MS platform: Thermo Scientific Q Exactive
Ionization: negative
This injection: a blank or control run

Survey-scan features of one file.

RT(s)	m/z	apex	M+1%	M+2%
850	140.963	1.7e5	-	-
850	217.108	1.9e4	-	-
851	143.108	1.3e5	-	-
851	105.955	4.2e4	-	-
851	121.039	3.7e4	-	-
852	155.063	2.7e4	-	-
853	141.071	1.7e5	-	-
854	157.123	1.8e5	-	-
854	280.957	2.2e4	-	-
854	136.863	1.9e4	-	-
855	156.998	8.3e4	-	-
855	105.955	3.8e4	-	-
855	118.994	4.6e4	-	-
855	83.001	3.6e4	-	-
855	217.108	1.8e4	-	-
857	115.004	4.8e4	-	-
858	100.986	2.7e4	-	-
858	136.863	2.4e4	-	-
861	96.939	4.4e4	-	-
861	120.988	3.9e4	-	-
862	119.077	5.0e4	-	-
862	105.955	4.7e4	-	-
862	97.001	3.8e4	-	-
862	83.049	3.5e4	-	-
862	155.064	2.2e4	-	-
864	83.001	3.8e4	-	-
864	217.108	2.1e4	-	-
865	140.963	1.7e5	-	-
865	154.940	2.7e4	-	-
866	105.955	3.4e4	-	-
867	141.070	2.2e5	5	-
867	83.001	2.3e4	-	-
867	119.077	1.9e5	-	-
867	116.035	1.4e5	-	-
867	130.051	8.8e4	-	-
867	158.082	7.4e4	-	-
867	92.034	7.1e4	-	-
867	90.028	7.1e4	-	-
867	144.067	6.6e4	-	-
867	83.049	6.0e4	-	-
